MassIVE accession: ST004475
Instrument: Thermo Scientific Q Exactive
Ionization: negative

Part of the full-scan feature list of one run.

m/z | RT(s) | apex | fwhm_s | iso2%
386.785 | 363 | 3.3e5 | 6 | -
468.706 | 363 | 1.3e5 | 6 | -
115.076 | 363 | 1.1e5 | 5 | -
122.022 | 363 | 1.0e5 | 3 | -
138.020 | 363 | 1.0e5 | 6 | -
137.028 | 363 | 8.9e4 | 2 | -
139.748 | 363 | 7.6e4 | 12 | -
365.031 | 364 | 2.3e5 | 14 | -
280.095 | 364 | 9.8e4 | 4 | -
774.075 | 364 | 9.5e4 | 3 | -
391.004 | 364 | 9.0e4 | 3 | -
778.991 | 364 | 8.7e4 | 5 | -
220.990 | 364 | 4.1e4 | 11 | -
140.978 | 364 | 9.2e4 | 3 | -
113.993 | 364 | 7.7e4 | 5 | -
550.620 | 364 | 4.1e4 | 5 | -
926.965 | 365 | 1.3e5 | 3 | -
82.003 | 365 | 1.2e5 | 7 | -
657.496 | 365 | 1.2e5 | 2 | -
709.978 | 365 | 1.1e5 | 5 | -
668.976 | 365 | 1.1e5 | 5 | -
493.993 | 365 | 8.9e4 | 4 | -
226.027 | 365 | 7.9e4 | 4 | -
140.863 | 365 | 6.5e4 | 3 | -
85.999 | 366 | 3.6e5 | 6 | -
141.037 | 366 | 1.3e5 | 6 | -
82.003 | 366 | 8.9e4 | 3 | -
844.962 | 366 | 7.1e4 | 6 | -
762.959 | 366 | 6.7e4 | 9 | -
141.081 | 366 | 5.9e4 | 7 | -
382.012 | 366 | 3.6e4 | 3 | -
484.040 | 366 | 2.7e5 | 6 | -
328.984 | 366 | 2.3e5 | 21 | -
163.024 | 366 | 8.0e4 | 9 | -
150.056 | 366 | 7.9e4 | 7 | -
730.049 | 366 | 6.4e4 | 3 | -
319.140 | 366 | 3.7e4 | 7 | -
374.013 | 366 | 3.6e4 | 3 | -
402.037 | 367 | 3.5e5 | 6 | -
459.326 | 367 | 2.9e5 | 12 | -
307.997 | 367 | 2.7e5 | 11 | -
238.031 | 367 | 1.8e5 | 7 | -
390.294 | 367 | 1.6e5 | 6 | -
319.176 | 367 | 1.1e5 | 5 | -
519.347 | 367 | 1.0e5 | 6 | -
750.978 | 367 | 1.0e5 | 2 | -
403.233 | 367 | 9.8e4 | 8 | -
648.045 | 367 | 9.2e4 | 3 | -
120.020 | 367 | 9.0e4 | 7 | -
493.265 | 367 | 8.4e4 | 5 | -
554.006 | 367 | 8.1e4 | 3 | -
180.038 | 367 | 7.9e4 | 7 | -
112.999 | 367 | 3.3e4 | 5 | -
320.034 | 367 | 3.4e5 | 5 | -
265.075 | 367 | 2.5e5 | 7 | -
472.003 | 367 | 2.0e5 | 5 | -
238.994 | 367 | 1.8e5 | 13 | -
566.042 | 367 | 1.3e5 | 5 | -
361.187 | 367 | 1.2e5 | 5 | -
477.270 | 367 | 1.1e5 | 5 | -
680.957 | 367 | 9.5e4 | 3 | -
405.213 | 367 | 8.5e4 | 6 | -
359.207 | 367 | 7.9e4 | 6 | -
377.182 | 367 | 7.3e4 | 3 | -
431.228 | 367 | 7.3e4 | 5 | -
403.264 | 367 | 6.6e4 | 6 | -
345.192 | 367 | 6.6e4 | 5 | -
144.045 | 367 | 6.0e4 | 47 | -
461.239 | 367 | 5.6e4 | 5 | -
131.091 | 367 | 5.4e4 | 36 | -
225.994 | 368 | 3.3e5 | 6 | -
137.061 | 368 | 1.3e5 | 7 | -
111.045 | 368 | 9.2e4 | 9 | -
121.014 | 368 | 8.2e4 | 5 | -
346.260 | 368 | 7.9e4 | 7 | -
335.171 | 368 | 7.4e4 | 6 | -
435.223 | 368 | 7.0e4 | 6 | -
194.988 | 368 | 6.9e4 | 4 | -
415.233 | 368 | 6.6e4 | 3 | -
211.059 | 368 | 6.5e4 | 3 | -
301.165 | 368 | 6.4e4 | 5 | -
221.155 | 368 | 6.2e4 | 8 | -
333.192 | 368 | 5.7e4 | 5 | -
285.026 | 368 | 4.2e4 | 9 | -
97.066 | 368 | 2.2e5 | 7 | -
417.322 | 368 | 1.7e5 | 106 | -
305.160 | 368 | 1.6e5 | 7 | -
120.017 | 368 | 1.4e5 | 4 | -
95.050 | 368 | 1.3e5 | 5 | -
299.150 | 368 | 1.2e5 | 6 | -
352.213 | 368 | 1.2e5 | 8 | -
165.028 | 368 | 9.3e4 | 4 | -
239.060 | 368 | 7.0e4 | 12 | -
337.187 | 368 | 6.9e4 | 2 | -
535.290 | 368 | 6.6e4 | 5 | -
379.233 | 368 | 6.3e4 | 4 | -
273.134 | 368 | 6.2e4 | 5 | -
463.255 | 368 | 6.1e4 | 3 | -
177.092 | 368 | 5.9e4 | 9 | -
535.312 | 368 | 5.8e4 | 6 | -
475.254 | 368 | 5.8e4 | 3 | -
109.030 | 368 | 4.8e4 | 5 | -
124.040 | 368 | 4.1e4 | 5 | -
227.065 | 369 | 3.4e5 | 3 | -
379.197 | 369 | 2.5e5 | 5 | -
363.202 | 369 | 2.1e5 | 9 | -
99.045 | 369 | 2.0e5 | 7 | -
333.155 | 369 | 1.9e5 | 6 | -
437.239 | 369 | 1.9e5 | 6 | -
391.197 | 369 | 1.8e5 | 4 | -
259.091 | 369 | 1.8e5 | 3 | -
259.118 | 369 | 1.7e5 | 5 | -
164.039 | 369 | 1.6e5 | 9 | -
317.160 | 369 | 1.5e5 | 7 | -
375.202 | 369 | 1.5e5 | 5 | -
419.228 | 369 | 1.2e5 | 7 | -
215.065 | 369 | 1.2e5 | 3 | -
321.155 | 369 | 1.2e5 | 7 | -
393.213 | 369 | 1.1e5 | 6 | -
277.129 | 369 | 1.0e5 | 4 | -
433.244 | 369 | 1.0e5 | 5 | -
246.041 | 369 | 9.8e4 | 5 | -
188.056 | 369 | 9.2e4 | 7 | -
357.192 | 369 | 9.2e4 | 6 | -
461.275 | 369 | 8.9e4 | 8 | -
309.068 | 369 | 8.7e4 | 5 | -
197.049 | 369 | 8.1e4 | 5 | -
215.051 | 369 | 8.0e4 | 11 | -
449.239 | 369 | 7.8e4 | 6 | -
99.047 | 369 | 7.6e4 | 36 | -
291.145 | 369 | 7.3e4 | 4 | -
275.150 | 369 | 7.2e4 | 5 | -
315.145 | 369 | 7.1e4 | 6 | -
233.103 | 369 | 6.7e4 | 3 | -
451.255 | 369 | 6.6e4 | 3 | -
614.986 | 369 | 6.6e4 | 7 | -
389.218 | 369 | 6.4e4 | 3 | -
417.213 | 369 | 6.3e4 | 6 | -
387.202 | 369 | 6.3e4 | 6 | -
551.306 | 369 | 6.3e4 | 5 | -
377.218 | 369 | 6.2e4 | 5 | -
335.089 | 369 | 6.2e4 | 3 | -
321.192 | 369 | 6.1e4 | 8 | -
479.286 | 369 | 6.0e4 | 6 | -
553.322 | 369 | 6.0e4 | 3 | -
491.286 | 369 | 5.7e4 | 3 | -
300.009 | 369 | 5.4e4 | 17 | -
97.029 | 369 | 5.4e4 | 3 | -
395.228 | 369 | 5.4e4 | 5 | -
243.010 | 369 | 5.4e4 | 198 | -
507.280 | 369 | 5.3e4 | 3 | -
331.140 | 369 | 4.7e4 | 3 | -
421.208 | 369 | 4.6e4 | 6 | -
407.192 | 369 | 4.6e4 | 2 | -
167.071 | 369 | 4.6e4 | 29 | -
303.181 | 369 | 4.3e4 | 6 | -
196.073 | 369 | 4.2e4 | 5 | -
284.029 | 369 | 4.1e4 | 5 | -
389.181 | 369 | 3.9e4 | 3 | -
283.155 | 369 | 3.8e4 | 5 | -
311.168 | 370 | 2.7e5 | 6 | -
159.002 | 370 | 2.5e5 | 6 | -
325.184 | 370 | 1.8e5 | 5 | 26
230.039 | 370 | 1.8e5 | 7 | -
297.153 | 370 | 1.5e5 | 4 | -
421.244 | 370 | 1.3e5 | 7 | -
244.130 | 370 | 1.1e5 | 3 | -
495.281 | 370 | 1.0e5 | 5 | -
453.234 | 370 | 9.3e4 | 6 | -
511.276 | 370 | 9.3e4 | 3 | -
241.108 | 370 | 9.2e4 | 6 | -
331.176 | 370 | 8.7e4 | 4 | -
196.011 | 370 | 8.5e4 | 3 | -
220.996 | 370 | 8.1e4 | 23 | -
373.186 | 370 | 7.5e4 | 5 | -
347.171 | 370 | 6.9e4 | 4 | -
217.108 | 370 | 6.8e4 | 6 | -
395.192 | 370 | 6.7e4 | 3 | -
128.045 | 370 | 6.3e4 | 3 | -
519.317 | 370 | 6.3e4 | 8 | -
403.197 | 370 | 6.1e4 | 3 | -
125.097 | 370 | 5.8e4 | 6 | -
459.259 | 370 | 5.5e4 | 4 | -
195.102 | 370 | 5.3e4 | 7 | -
225.113 | 370 | 5.0e4 | 6 | -
598.954 | 370 | 4.8e4 | 3 | -
303.145 | 370 | 4.8e4 | 5 | -
569.317 | 370 | 4.3e4 | 3 | -
190.036 | 370 | 4.2e4 | 3 | -
329.160 | 370 | 4.2e4 | 5 | -
417.249 | 370 | 3.6e4 | 6 | -
345.155 | 370 | 3.3e4 | 5 | -
204.968 | 370 | 3.3e4 | 22 | -
163.062 | 370 | 9.6e4 | 3 | -
224.165 | 370 | 9.4e4 | 6 | -
118.041 | 370 | 6.8e4 | 8 | -
263.097 | 370 | 4.1e4 | 5 | -
139.988 | 370 | 3.3e4 | 9 | -
114.936 | 371 | 3.0e5 | 6 | -
87.020 | 371 | 5.4e4 | 4 | -
